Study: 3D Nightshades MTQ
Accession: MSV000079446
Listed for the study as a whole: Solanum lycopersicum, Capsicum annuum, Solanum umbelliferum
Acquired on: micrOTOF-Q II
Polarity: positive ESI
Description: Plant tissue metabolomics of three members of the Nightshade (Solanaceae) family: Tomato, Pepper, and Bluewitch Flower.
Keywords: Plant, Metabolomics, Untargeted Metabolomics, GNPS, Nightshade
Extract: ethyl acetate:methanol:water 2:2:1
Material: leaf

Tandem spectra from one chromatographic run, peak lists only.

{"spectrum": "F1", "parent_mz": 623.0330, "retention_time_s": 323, "peaks": [[269.9420,132],[287.9486,105],[289.9484,122],[290.9303,99],[292.9239,94],[329.9640,88],[331.9543,140],[351.9605,101],[393.9721,257],[413.9760,194],[415.9737,95],[455.9836,229],[475.9931,218],[477.9910,365],[540.0079,1000],[541.0118,145],[558.0172,246],[623.0319,847]]}

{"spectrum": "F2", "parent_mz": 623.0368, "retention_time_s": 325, "peaks": [[227.9337,88],[247.9323,107],[269.9463,88],[274.9316,99],[289.9500,172],[290.9290,120],[331.9561,160],[351.9590,97],[393.9705,286],[413.9780,181],[415.9727,216],[455.9855,194],[475.9912,343],[477.9896,522],[540.0059,1000],[541.0124,118],[558.0175,433],[623.0303,976]]}

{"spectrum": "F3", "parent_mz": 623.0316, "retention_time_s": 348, "peaks": [[269.9399,157],[287.9519,123],[289.9463,110],[309.9556,101],[311.9539,80],[331.9551,162],[351.9651,122],[393.9722,246],[413.9825,123],[415.9690,89],[455.9923,206],[457.9870,76],[475.9938,175],[477.9891,399],[540.0069,1000],[541.0092,74],[558.0188,269],[623.0314,711]]}

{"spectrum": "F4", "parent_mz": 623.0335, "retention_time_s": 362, "peaks": [[245.9375,176],[269.9382,102],[287.9488,95],[289.9528,123],[331.9600,189],[351.9622,125],[373.9609,112],[393.9735,247],[413.9734,209],[415.9716,185],[455.9849,188],[457.9853,135],[475.9927,214],[477.9883,411],[540.0078,1000],[541.0037,116],[558.0187,265],[623.0311,779]]}

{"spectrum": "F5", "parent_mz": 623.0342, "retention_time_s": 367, "peaks": [[267.9433,152],[269.9402,135],[287.9482,125],[289.9409,136],[331.9556,175],[333.9482,85],[349.9664,83],[351.9660,85],[393.9695,176],[413.9766,191],[415.9699,124],[455.9863,188],[475.9944,232],[477.9895,375],[540.0052,1000],[541.0023,93],[558.0176,294],[623.0303,882]]}

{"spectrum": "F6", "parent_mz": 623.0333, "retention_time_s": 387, "peaks": [[125.9909,86],[247.9312,84],[274.9346,83],[289.9428,130],[329.9628,65],[331.9563,142],[351.9637,155],[373.9673,67],[393.9709,265],[413.9775,76],[415.9735,129],[455.9919,147],[475.9960,240],[477.9890,357],[540.0063,1000],[541.0084,95],[558.0175,273],[623.0324,660]]}

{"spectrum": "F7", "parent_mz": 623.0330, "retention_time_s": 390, "peaks": [[269.9388,116],[287.9544,152],[289.9453,112],[291.9403,142],[329.9601,113],[331.9579,187],[351.9637,116],[373.9711,109],[393.9722,312],[413.9789,192],[415.9703,139],[455.9868,183],[475.9923,216],[477.9865,330],[540.0079,1000],[541.0022,142],[558.0155,210],[623.0328,811]]}

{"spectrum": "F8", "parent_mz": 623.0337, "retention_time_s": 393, "peaks": [[245.9404,123],[269.9417,134],[289.9499,97],[290.9325,140],[311.9566,112],[329.9585,112],[331.9579,143],[351.9615,92],[373.9659,94],[393.9694,179],[413.9804,176],[415.9761,199],[455.9821,160],[475.9940,210],[477.9866,420],[540.0076,1000],[558.0187,313],[623.0310,913]]}

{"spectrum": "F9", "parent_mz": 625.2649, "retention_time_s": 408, "peaks": [[393.9669,60],[475.9957,51],[477.9858,65],[538.2635,50],[540.0049,191],[541.0107,42],[558.0173,80],[565.2408,42],[622.0281,1000],[623.0316,260],[625.2653,61]]}

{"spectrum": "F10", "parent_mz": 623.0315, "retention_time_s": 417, "peaks": [[125.9901,106],[245.9391,138],[269.9370,217],[274.9311,107],[287.9485,140],[289.9483,160],[290.9280,102],[331.9567,200],[393.9724,181],[413.9772,225],[455.9862,166],[475.9966,211],[477.9855,412],[540.0042,1000],[541.0086,127],[558.0164,411],[566.2565,192],[623.0300,733]]}

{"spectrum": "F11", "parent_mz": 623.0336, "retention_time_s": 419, "peaks": [[269.9412,83],[274.9342,98],[287.9473,99],[289.9464,184],[291.9426,87],[329.9623,85],[331.9547,147],[351.9633,88],[393.9723,189],[413.9799,159],[415.9674,164],[455.9876,188],[475.9904,312],[477.9884,356],[540.0059,1000],[541.0172,122],[558.0145,302],[623.0292,779]]}

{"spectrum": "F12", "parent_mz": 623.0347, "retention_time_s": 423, "peaks": [[289.9463,170],[351.9630,164],[393.9728,189],[455.9923,174],[475.9925,169],[477.9922,290],[515.2491,159],[531.2391,836],[532.2425,255],[540.0039,786],[549.2477,605],[550.2520,332],[558.0186,241],[559.2348,628],[560.2358,203],[591.2597,1000],[592.2620,272],[623.0306,642]]}

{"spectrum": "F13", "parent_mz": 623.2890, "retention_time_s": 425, "peaks": [[289.9427,171],[393.9691,200],[455.9892,204],[475.9911,170],[477.9919,369],[515.2441,179],[531.2369,428],[532.2414,188],[540.0060,740],[545.2477,169],[549.2487,378],[550.2509,173],[558.0172,259],[559.2347,481],[560.2394,172],[591.2570,764],[592.2596,309],[623.2828,1000]]}

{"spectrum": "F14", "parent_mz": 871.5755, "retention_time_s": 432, "peaks": [[533.5789,466],[534.5814,145],[592.6275,350],[593.6364,1000],[594.6406,289],[595.6422,54]]}

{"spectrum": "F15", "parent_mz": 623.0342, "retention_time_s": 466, "peaks": [[245.9392,73],[247.9371,79],[269.9411,91],[287.9510,75],[289.9456,84],[309.9529,78],[331.9576,178],[351.9592,128],[393.9696,221],[413.9764,195],[415.9736,123],[455.9831,203],[475.9943,220],[477.9869,276],[540.0035,1000],[541.0057,171],[558.0160,307],[623.0297,760]]}

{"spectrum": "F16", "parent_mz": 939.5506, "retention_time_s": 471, "peaks": [[497.1835,55],[524.1712,105],[525.1753,49],[529.2066,52],[556.1968,210],[557.2025,151],[558.2024,65],[569.1998,54],[587.2161,54],[597.1997,122],[598.2007,60],[629.2248,1000],[630.2265,438],[631.2255,201],[632.2253,45],[661.2511,544],[662.2538,251],[663.2516,108]]}

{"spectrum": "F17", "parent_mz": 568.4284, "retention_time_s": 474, "peaks": [[105.0695,401],[119.0860,1000],[131.0855,415],[133.1019,505],[143.0861,463],[145.1017,782],[157.1031,496],[159.1163,386],[173.1320,322],[183.1178,345],[185.1350,465],[197.1341,359],[209.1340,516],[211.1494,375],[223.1504,347],[323.2366,318],[338.2618,652],[430.3222,319]]}

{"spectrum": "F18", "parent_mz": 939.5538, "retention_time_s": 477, "peaks": [[497.1807,40],[556.1965,1000],[557.1984,472],[558.1984,198],[559.1987,45],[569.2037,53],[574.2059,92],[587.2145,54],[629.2263,361],[630.2274,182],[631.2248,93],[661.2530,213],[662.2546,101],[663.2546,41]]}

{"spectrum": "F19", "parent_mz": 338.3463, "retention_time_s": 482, "peaks": [[93.0674,362],[95.0861,243],[97.0984,290],[100.0749,249],[107.0874,183],[109.1005,299],[114.0910,270],[121.1046,254],[125.1003,204],[135.1196,351],[149.1348,199],[268.2634,396],[282.2800,202],[296.3314,414],[303.3076,665],[304.3142,218],[321.3186,1000],[322.3170,348]]}

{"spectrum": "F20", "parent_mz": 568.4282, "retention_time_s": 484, "peaks": [[107.0841,416],[119.0847,1000],[131.0850,417],[133.0984,488],[135.1160,424],[143.0843,500],[145.1016,897],[157.1018,611],[159.1174,625],[169.1002,527],[171.1153,559],[183.1188,490],[209.1349,561],[223.1455,343],[235.1492,387],[249.1619,377],[323.2384,427],[338.2618,421]]}

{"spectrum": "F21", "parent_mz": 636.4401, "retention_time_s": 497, "peaks": [[160.0524,289],[175.0793,50],[177.0888,51],[192.0779,425],[193.0828,58],[203.1093,97],[339.1214,224],[340.1262,58],[427.3578,60],[459.3830,66],[543.3965,107],[560.4205,168],[586.4026,445],[587.4050,191],[604.4088,77],[618.4285,1000],[619.4310,514],[620.4307,121]]}

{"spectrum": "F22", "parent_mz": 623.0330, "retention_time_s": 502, "peaks": [[245.9400,94],[247.9361,106],[287.9484,84],[289.9479,142],[329.9593,86],[331.9564,124],[351.9623,120],[393.9721,227],[395.9676,90],[413.9799,175],[415.9765,191],[455.9919,188],[475.9931,179],[477.9896,440],[540.0039,1000],[541.0051,142],[558.0135,292],[623.0328,647]]}

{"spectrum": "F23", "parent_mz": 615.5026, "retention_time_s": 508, "peaks": [[133.1014,260],[160.0496,488],[177.0819,170],[192.0807,716],[203.1136,196],[261.2255,424],[287.2394,205],[320.1098,196],[337.2723,348],[352.1202,272],[459.3814,436],[523.4420,263],[524.4496,172],[543.3864,389],[586.4048,909],[587.3973,243],[597.4736,175],[615.4940,1000]]}

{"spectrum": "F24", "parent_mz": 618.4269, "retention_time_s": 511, "peaks": [[160.0503,103],[165.0935,306],[192.0751,194],[203.1045,99],[231.1521,127],[276.1111,218],[288.9413,258],[320.1011,163],[393.9689,99],[460.4021,135],[540.0105,405],[543.3926,405],[544.3896,143],[558.0222,123],[586.3983,639],[587.4086,131],[618.4263,1000]]}

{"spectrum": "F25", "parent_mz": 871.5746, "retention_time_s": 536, "peaks": [[533.5024,336],[534.5065,114],[592.5432,384],[593.5514,1000],[594.5543,346],[595.5554,51]]}

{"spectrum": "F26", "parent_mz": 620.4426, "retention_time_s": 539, "peaks": [[160.1261,332],[161.1295,44],[165.1690,257],[192.1674,1000],[193.1718,115]]}

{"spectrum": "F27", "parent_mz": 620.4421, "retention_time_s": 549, "peaks": [[160.1262,462],[161.1296,40],[165.1679,81],[192.1677,1000],[193.1706,126]]}

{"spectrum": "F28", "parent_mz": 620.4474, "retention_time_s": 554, "peaks": [[160.0503,286],[162.1013,57],[165.0952,73],[192.0795,1000],[193.0822,171],[205.1065,48],[289.9361,74],[331.9481,89],[337.2716,93],[341.3062,58],[393.9736,95],[413.9781,67],[455.9778,45],[477.9935,87],[540.0083,211],[617.4507,60]]}

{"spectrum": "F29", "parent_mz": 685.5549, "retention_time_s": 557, "peaks": [[599.5234,29],[685.5560,1000]]}

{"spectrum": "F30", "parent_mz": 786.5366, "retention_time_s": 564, "peaks": [[123.0925,131],[124.0873,1000],[125.0881,94],[383.1400,74],[439.2036,117],[495.2639,409],[496.2675,144],[551.3260,268],[552.3260,177],[607.3882,153],[608.3959,54]]}

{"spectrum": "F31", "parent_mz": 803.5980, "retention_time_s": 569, "peaks": [[233.0160,42],[525.3276,67],[801.5859,74],[803.5958,1000]]}

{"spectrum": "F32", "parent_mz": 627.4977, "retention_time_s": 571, "peaks": [[93.0749,66],[95.0859,138],[105.0444,56],[119.0845,78],[147.1192,104],[149.1285,104],[161.1290,63],[163.1525,131],[217.2040,55],[231.2184,53],[349.2012,1000],[350.2016,247],[351.2235,128],[433.3675,77],[473.4268,72],[558.3601,65],[611.5648,102],[612.5504,58]]}

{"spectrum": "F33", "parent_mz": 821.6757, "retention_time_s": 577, "peaks": [[373.2474,22],[661.4321,32],[803.6642,23],[804.6968,28],[818.8260,33],[819.6415,102],[821.6815,1000]]}

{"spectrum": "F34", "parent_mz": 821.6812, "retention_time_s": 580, "peaks": [[396.2973,42],[803.7078,29],[817.6173,27],[818.5969,44],[819.6642,102],[821.6750,1000]]}

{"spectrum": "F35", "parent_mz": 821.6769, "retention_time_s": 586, "peaks": [[788.6600,60],[818.6422,165],[819.6555,272],[821.6727,1000]]}

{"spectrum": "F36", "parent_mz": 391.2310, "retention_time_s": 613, "peaks": [[177.0902,1000],[178.0928,66],[207.1021,130],[208.0967,43],[253.1373,134],[254.1425,50],[283.1555,71],[329.1928,58],[389.2426,43]]}

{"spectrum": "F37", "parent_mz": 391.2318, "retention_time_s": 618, "peaks": [[177.0896,1000],[178.0904,103],[207.0977,144],[253.1430,57],[283.1539,64],[329.1933,42]]}

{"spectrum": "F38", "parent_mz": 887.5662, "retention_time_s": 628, "peaks": [[459.2172,274],[460.2234,153],[473.2319,465],[474.2371,142],[487.2479,285],[488.2508,74],[503.2459,44],[515.2419,709],[516.2468,260],[519.2439,43],[547.2682,158],[548.2691,71],[575.2625,1000],[576.2664,446],[577.2665,78],[825.5258,45],[885.5525,598],[887.5590,119]]}

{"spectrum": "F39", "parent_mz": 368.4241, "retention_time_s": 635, "peaks": [[315.9102,79],[321.9293,60],[323.9129,56],[324.3278,147],[325.3338,50],[331.9225,70],[368.4226,1000]]}

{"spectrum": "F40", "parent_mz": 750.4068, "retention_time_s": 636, "peaks": [[693.3541,62],[695.3429,62],[709.3830,1000],[710.3859,489],[711.3813,542],[712.3854,149]]}

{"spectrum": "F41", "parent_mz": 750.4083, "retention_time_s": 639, "peaks": [[693.3478,75],[695.3502,42],[709.3813,1000],[710.3829,473],[711.3810,531],[712.3801,149]]}

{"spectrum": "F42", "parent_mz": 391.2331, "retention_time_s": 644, "peaks": [[177.0912,1000],[178.0888,51],[207.0987,175],[253.1372,70],[329.1952,51],[389.2387,103]]}

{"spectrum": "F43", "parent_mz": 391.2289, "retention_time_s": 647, "peaks": [[177.0903,1000],[178.0929,129],[179.0983,60],[193.1143,56],[207.1018,197],[253.1418,78],[283.1534,72],[284.1429,46],[389.2469,68]]}

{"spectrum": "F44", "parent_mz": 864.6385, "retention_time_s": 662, "peaks": [[123.1138,327],[135.1177,531],[171.0677,242],[204.0480,531],[206.0618,350],[264.0708,1000],[266.0880,312],[320.1277,323],[481.2173,508],[496.2012,477],[497.2225,277],[498.2253,396],[499.2240,254],[585.2274,573],[827.6136,289],[845.6228,461],[846.6049,304],[847.6265,412]]}
